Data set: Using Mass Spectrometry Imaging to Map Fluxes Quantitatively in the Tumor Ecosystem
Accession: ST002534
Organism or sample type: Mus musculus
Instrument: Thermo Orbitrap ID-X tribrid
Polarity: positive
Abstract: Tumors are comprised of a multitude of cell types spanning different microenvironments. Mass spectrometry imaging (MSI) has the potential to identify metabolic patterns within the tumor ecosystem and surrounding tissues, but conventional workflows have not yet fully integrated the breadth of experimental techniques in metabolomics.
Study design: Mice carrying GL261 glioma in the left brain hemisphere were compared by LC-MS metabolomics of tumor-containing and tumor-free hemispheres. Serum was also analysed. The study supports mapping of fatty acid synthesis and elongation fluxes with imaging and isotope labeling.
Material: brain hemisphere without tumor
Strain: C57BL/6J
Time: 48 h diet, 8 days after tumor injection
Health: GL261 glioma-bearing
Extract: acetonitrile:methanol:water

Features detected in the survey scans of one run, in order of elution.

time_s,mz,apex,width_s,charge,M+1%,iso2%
690,86.060,7.9e3,14,-,-,-
690,116.071,7.3e3,27,-,-,-
690,72.081,6.5e3,12,-,-,-
690,130.097,2.6e3,12,-,-,-
690,156.102,2.3e3,20,-,-,-
692,79.042,4.4e4,27,-,-,-
692,74.096,2.0e4,10,-,-,-
692,160.075,7.9e3,12,-,-,-
692,86.096,5.4e3,33,-,-,-
692,88.076,5.2e3,12,-,-,-
692,213.073,4.1e3,84,-,-,-
692,70.065,2.6e3,49,-,-,-
692,551.885,2.4e3,18,-,-,-
692,277.128,2.3e3,31,-,-,-
694,123.100,7.1e3,23,-,-,-
694,157.028,5.8e3,62,-,-,-
694,476.840,3.6e3,115,-,-,-
694,109.076,3.6e3,29,-,-,-
694,69.033,2.9e3,35,-,-,-
694,228.196,2.5e3,16,-,-,-
694,111.080,2.3e3,16,-,-,-
696,95.060,6.7e3,18,-,-,-
696,139.018,6.6e3,43,-,-,-
696,189.135,6.4e3,8,-,-,-
696,116.002,5.3e3,18,-,-,-
696,84.044,4.2e3,16,-,-,-
696,172.116,4.0e3,119,-,-,-
696,194.117,3.5e3,208,-,-,-
696,529.903,3.0e3,53,-,-,-
696,129.066,2.9e3,123,-,-,-
696,742.814,2.8e3,14,-,-,-
696,146.081,2.5e3,61,-,-,-
698,178.975,1.2e4,8,-,-,-
698,191.091,6.0e3,31,-,-,-
698,214.099,4.5e3,39,-,-,-
698,138.066,3.7e3,176,-,-,-
698,111.092,3.5e3,10,-,-,-
698,136.076,2.4e3,25,-,-,-
700,162.009,4.4e3,16,-,-,-
700,530.903,2.7e3,43,-,-,-
700,383.218,2.4e3,14,-,-,-
702,74.096,2.8e4,18,1,13,-
702,132.077,1.5e4,18,-,-,-
702,158.154,7.3e3,62,-,-,-
702,103.075,5.1e3,14,-,-,-
702,116.002,4.3e3,18,-,-,-
704,130.159,1.4e4,49,-,-,-
704,112.051,1.1e4,18,-,-,-
704,104.037,8.7e3,10,-,-,-
704,139.123,8.1e3,10,-,-,-
704,234.077,7.0e3,82,-,-,-
704,83.060,6.5e3,25,-,-,-
704,113.107,6.2e3,16,-,-,-
704,89.060,6.0e3,18,-,-,-
704,88.076,5.0e3,8,-,-,-
704,218.223,4.8e3,62,-,-,-
704,374.910,4.8e3,85,-,-,-
704,104.107,4.4e3,43,-,-,-
704,195.123,4.0e3,8,-,-,-
704,100.112,3.8e3,12,-,-,-
706,79.042,4.2e4,12,-,-,-
706,81.045,4.0e4,27,-,-,-
706,145.134,1.5e4,45,-,-,-
706,152.071,1.4e4,29,-,-,-
706,178.975,1.2e4,12,-,-,-
706,123.964,1.1e4,25,-,-,-
706,190.107,1.0e4,12,-,-,-
706,131.118,8.1e3,19,-,-,-
706,105.045,7.4e3,10,-,-,-
706,99.055,5.0e3,19,-,-,-
706,116.143,4.8e3,31,-,-,-
706,188.070,4.7e3,10,-,-,-
706,84.044,3.9e3,31,-,-,-
706,177.102,3.8e3,12,-,-,-
706,93.045,3.6e3,10,-,-,-
706,120.081,3.4e3,63,-,-,-
706,127.087,2.6e3,115,-,-,-
706,200.128,2.4e3,41,-,-,-
706,196.133,2.2e3,35,-,-,-
707,132.102,7.3e3,10,-,-,-
707,95.060,5.0e3,10,-,-,-
707,198.149,2.8e3,90,-,-,-
707,159.061,2.6e3,23,-,-,-
707,629.838,2.4e3,21,-,-,-
707,214.253,2.3e3,95,-,-,-
707,528.887,2.3e3,23,-,-,-
709,352.928,3.3e4,70,-,-,-
709,146.979,1.1e4,70,-,-,-
709,236.934,7.8e3,23,-,-,-
709,166.086,3.9e3,23,-,-,-
709,176.961,3.2e3,43,-,-,-
709,199.956,2.8e3,27,-,-,-
711,114.091,8.4e3,18,-,-,-
711,396.887,5.9e3,111,-,-,-
711,99.055,5.1e3,25,-,-,-
711,103.956,4.9e3,10,-,-,-
713,258.920,1.4e4,224,-,-,-
713,160.074,8.4e3,35,-,-,-
713,83.060,6.4e3,8,-,-,-
713,772.773,5.3e3,88,-,-,-
713,86.060,5.3e3,14,-,-,-
713,175.119,5.0e3,20,-,-,-
713,220.932,4.2e3,191,-,-,-
713,572.850,3.2e3,214,-,-,-
713,374.895,2.8e3,68,-,-,-
713,242.284,2.3e3,80,-,-,-
715,79.042,4.4e4,45,-,-,-
715,376.893,1.2e4,115,-,-,-
715,79.041,1.1e4,80,-,-,-
715,105.045,9.6e3,16,-,-,-
715,91.054,5.4e3,23,-,-,-
715,214.927,5.2e3,66,-,-,-
715,123.080,5.0e3,10,-,-,-
715,113.071,4.5e3,156,-,-,-
715,202.925,4.2e3,144,-,-,-
715,235.913,3.8e3,53,-,-,-
715,105.055,3.7e3,29,-,-,-
715,284.197,2.9e3,78,-,-,-
715,100.039,2.8e3,115,-,-,-
717,138.091,2.0e4,82,-,-,-
717,173.477,1.2e4,33,-,-,-
717,112.051,1.1e4,18,-,-,-
717,104.037,7.2e3,12,-,-,-
717,89.060,5.6e3,31,-,-,-
717,111.092,5.6e3,49,-,-,-
717,88.076,5.4e3,12,-,-,-
717,354.908,5.1e3,47,-,-,-
717,116.071,5.0e3,31,-,-,-
717,100.112,4.4e3,29,-,-,-
717,128.953,4.2e3,21,-,-,-
717,233.915,3.9e3,49,-,-,-
717,139.050,3.6e3,162,-,-,-
717,164.007,3.5e3,49,-,-,-
717,322.186,2.2e3,31,-,-,-
719,132.077,7.9e3,12,-,-,-
719,154.086,7.4e3,10,-,-,-
719,114.091,6.9e3,10,-,-,-
719,86.096,5.5e3,16,-,-,-
719,195.123,5.0e3,52,-,-,-
719,118.086,3.7e3,56,-,-,-
719,471.885,2.8e3,53,-,-,-
719,329.182,2.4e3,89,-,-,-
721,81.045,3.9e4,79,-,-,-
721,90.091,1.5e4,39,-,-,-
721,270.148,8.1e3,70,-,-,-
721,390.882,6.9e3,227,-,-,-
721,95.060,5.6e3,25,-,-,-
721,177.102,5.3e3,20,-,-,-
721,206.154,4.9e3,21,-,-,-
721,110.071,4.2e3,43,-,-,-
721,97.065,2.9e3,12,-,-,-
721,120.066,2.6e3,51,-,-,-
721,215.094,2.4e3,84,-,-,-
721,794.754,2.4e3,33,-,-,-
723,162.009,6.5e3,23,-,-,-
723,136.076,2.5e3,74,-,-,-
723,269.107,2.2e3,16,-,-,-
725,160.076,6.5e4,39,1,10,-
725,176.967,3.8e4,8,-,-,-
725,157.028,6.9e3,39,-,-,-
725,103.955,5.0e3,12,-,-,-
727,103.075,6.1e3,60,-,-,-
727,206.154,4.9e3,27,-,-,-
727,155.070,3.9e3,78,-,-,-
729,114.066,3.6e4,75,-,-,-
729,202.180,2.0e4,70,-,-,-
729,121.086,1.0e4,39,-,-,-
729,93.040,6.0e3,23,-,-,-
729,116.002,5.7e3,23,-,-,-
729,97.991,5.1e3,21,-,-,-
729,139.018,5.0e3,21,-,-,-
729,145.986,4.9e3,37,-,-,-
729,213.073,4.6e3,41,-,-,-
729,109.076,3.3e3,35,-,-,-
729,238.935,2.6e3,39,-,-,-
731,112.050,9.1e3,10,-,-,-
731,130.050,5.9e3,35,-,-,-
731,111.055,4.8e3,14,-,-,-
731,163.133,4.3e3,37,-,-,-
731,176.964,3.9e3,12,-,-,-
731,277.128,2.9e3,60,-,-,-
731,151.096,2.9e3,25,-,-,-
731,142.086,2.2e3,18,-,-,-
733,190.107,1.0e4,23,-,-,-
733,132.102,8.3e3,25,-,-,-
733,86.060,7.3e3,14,-,-,-
733,126.055,5.6e3,10,-,-,-
733,113.071,3.7e3,20,-,-,-
733,171.149,3.5e3,31,-,-,-
733,236.149,3.0e3,88,-,-,-
733,124.076,2.9e3,113,-,-,-
733,397.993,2.6e3,70,-,-,-
733,80.045,2.3e3,49,-,-,-
735,146.980,6.1e4,21,-,-,-
735,154.086,8.6e3,16,-,-,-
735,188.070,6.8e3,41,-,-,-
735,86.096,6.2e3,21,-,-,-
735,191.091,6.2e3,14,-,-,-
735,123.080,5.7e3,25,-,-,-
735,116.143,4.7e3,21,-,-,-
